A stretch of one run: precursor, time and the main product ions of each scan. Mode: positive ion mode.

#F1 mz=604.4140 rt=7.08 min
203.1407 [13]  253.1544 [12]  281.1880 [13]  297.1819 [12]  307.2043 [22]  427.2621 [19]  428.2628 [11]  449.2497 [38]  505.3109 [100]  506.3129 [17]

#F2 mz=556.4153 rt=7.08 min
251.1432 [24]  307.2137 [27]  323.1992 [34]  331.1704 [66]  387.2291 [40]  401.2437 [100]  402.2444 [24]  457.3092 [80]  458.2970 [25]  553.2584 [35]

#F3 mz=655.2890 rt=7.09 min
241.1085 [100]  259.1181 [90]  327.1446 [48]  345.1594 [52]  346.1571 [29]  351.2984 [45]  370.3138 [40]  475.2649 [33]  553.3071 [49]  652.5658 [49]

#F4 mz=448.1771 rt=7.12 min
179.0136 [9]  232.0396 [9]  232.0636 [8]  285.0653 [9]  364.1477 [8]  404.1863 [100]  405.1920 [12]  421.1570 [8]  432.2097 [8]  448.1761 [26]

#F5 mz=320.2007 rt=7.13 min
171.0620 [100]  177.1645 [16]  180.0676 [56]  185.2134 [21]  225.1382 [17]  241.1042 [17]  268.1338 [13]  269.1447 [19]  274.1714 [19]  318.3177 [31]

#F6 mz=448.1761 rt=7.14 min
179.0176 [4]  180.0722 [4]  201.1706 [5]  299.1513 [4]  328.1320 [4]  333.1040 [4]  404.1871 [100]  405.1905 [25]  406.1869 [13]  448.1760 [25]

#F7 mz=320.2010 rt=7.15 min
171.0666 [53]  180.0679 [100]  199.0936 [15]  239.0849 [15]  254.0263 [12]  254.2055 [13]  256.2603 [13]  259.1995 [13]  273.0815 [17]  274.1794 [15]

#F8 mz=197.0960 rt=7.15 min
176.0629 [7]  177.0733 [16]  178.0774 [100]  179.0830 [31]  179.1379 [6]  180.0889 [6]  181.0596 [11]  182.0722 [26]  183.0719 [10]  195.0768 [10]

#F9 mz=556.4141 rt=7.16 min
203.1412 [6]  217.1568 [6]  267.1350 [6]  281.1887 [5]  307.2061 [29]  308.2080 [7]  401.2475 [9]  457.3094 [100]  458.3141 [27]  459.3159 [5]

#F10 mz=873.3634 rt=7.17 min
404.1867 [26]  405.1874 [5]  406.1826 [2]  448.1758 [100]  449.1781 [19]  450.1748 [9]  451.1778 [1]

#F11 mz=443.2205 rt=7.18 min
227.0524 [12]  228.0648 [12]  264.0175 [16]  269.1875 [22]  272.0561 [100]  273.0616 [27]  330.0796 [12]  382.2012 [38]  427.3524 [12]  441.3226 [12]

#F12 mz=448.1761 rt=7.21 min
232.0467 [2]  233.0400 [2]  251.1594 [2]  253.1776 [2]  349.1737 [1]  404.1872 [54]  405.1890 [11]  406.1942 [2]  423.2021 [1]  448.1758 [100]

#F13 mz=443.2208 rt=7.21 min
184.0427 [29]  198.0590 [18]  210.0593 [25]  228.0685 [26]  229.0739 [7]  254.1743 [10]  272.0571 [100]  273.0614 [13]  382.2049 [63]  383.2013 [8]

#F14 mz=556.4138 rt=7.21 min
173.1022 [5]  203.1466 [5]  267.1396 [5]  307.2061 [13]  308.2039 [4]  323.2021 [5]  401.2521 [10]  457.3090 [100]  458.3138 [38]  459.3194 [6]

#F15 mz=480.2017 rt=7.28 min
185.1341 [15]  210.0541 [26]  228.0672 [32]  325.3206 [31]  338.3182 [21]  368.1683 [14]  382.2038 [27]  404.1870 [100]  405.1908 [46]  480.2053 [18]

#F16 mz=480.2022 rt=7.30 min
184.0453 [34]  210.0613 [37]  226.1204 [28]  228.0698 [16]  296.2998 [16]  325.3220 [25]  367.3357 [18]  404.1847 [100]  405.1837 [19]  426.1010 [18]

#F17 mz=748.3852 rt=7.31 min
404.1823 [10]  405.1902 [3]  448.1766 [100]  449.1781 [27]  450.1754 [8]  451.1681 [1]  575.5115 [1]  603.5288 [4]  604.5379 [5]  607.5260 [2]

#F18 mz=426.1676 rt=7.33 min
219.0042 [33]  234.0155 [64]  235.0173 [19]  246.9994 [23]  262.0096 [64]  299.0632 [19]  316.0945 [27]  329.0763 [17]  344.0876 [100]  345.0910 [14]

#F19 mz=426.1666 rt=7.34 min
219.0038 [58]  234.0133 [37]  246.9992 [45]  262.0122 [93]  299.0650 [22]  301.0811 [33]  316.0951 [46]  344.0891 [100]  345.0900 [22]  426.1714 [20]

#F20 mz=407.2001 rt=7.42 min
191.1452 [36]  225.0908 [58]  226.0966 [38]  239.1424 [47]  251.1086 [98]  252.1086 [36]  303.1374 [100]  317.2066 [21]  329.1515 [24]  407.2005 [46]

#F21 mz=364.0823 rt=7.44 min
166.9888 [14]  183.0847 [8]  218.1927 [16]  236.2004 [74]  237.2074 [11]  260.0211 [60]  286.0362 [100]  287.0406 [15]  288.0345 [19]  364.0851 [58]

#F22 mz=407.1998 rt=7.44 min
191.1442 [82]  195.0733 [22]  199.1057 [26]  239.1429 [40]  251.1089 [39]  303.1353 [100]  304.1497 [23]  317.2016 [39]  329.1511 [69]  407.2026 [39]

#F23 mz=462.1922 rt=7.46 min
168.0468 [20]  171.0486 [18]  197.0899 [18]  223.1998 [18]  244.8918 [20]  269.0992 [21]  290.9330 [20]  339.1012 [20]  418.1980 [56]  462.1917 [100]

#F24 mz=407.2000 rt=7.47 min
173.0398 [13]  198.0541 [12]  199.0756 [10]  223.1066 [12]  239.1418 [15]  251.1057 [78]  258.0923 [11]  303.1354 [100]  329.1496 [38]  407.2019 [27]

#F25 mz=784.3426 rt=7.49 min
241.1053 [100]  259.1173 [29]  260.1221 [10]  277.1256 [11]  327.1428 [63]  345.1541 [49]  413.1786 [14]  414.1828 [10]  431.1902 [24]  499.2157 [10]

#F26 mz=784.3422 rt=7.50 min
241.1074 [100]  242.1110 [13]  259.1181 [40]  260.1199 [8]  277.1259 [8]  327.1428 [52]  345.1558 [38]  413.1798 [19]  431.1918 [26]  517.2278 [11]

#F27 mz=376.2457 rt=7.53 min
198.0503 [13]  205.1035 [12]  207.0096 [17]  224.0798 [15]  263.0526 [12]  264.1190 [33]  292.1011 [13]  335.0974 [14]  361.1585 [12]  376.2426 [100]

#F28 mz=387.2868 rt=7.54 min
175.1493 [6]  209.1439 [7]  237.1335 [6]  329.1799 [5]  341.1839 [6]  359.1882 [21]  369.2766 [18]  370.2981 [9]  377.1948 [10]  387.2849 [100]

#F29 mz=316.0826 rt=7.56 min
166.9857 [6]  167.0055 [6]  195.0520 [6]  233.0210 [21]  260.0202 [100]  261.0211 [26]  262.0118 [9]  291.1536 [6]  297.1726 [9]  316.0811 [26]

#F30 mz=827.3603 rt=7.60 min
241.1065 [100]  242.1099 [18]  259.1162 [39]  277.1273 [11]  327.1430 [67]  328.1444 [13]  345.1536 [54]  413.1812 [23]  431.1911 [33]  517.2298 [12]

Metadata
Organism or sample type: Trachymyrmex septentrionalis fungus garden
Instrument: maXis
This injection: method: C18 reversed phase, ESI, maXis Q-TOF; material: fungus garden; extract: dichloromethane/methanol
Study: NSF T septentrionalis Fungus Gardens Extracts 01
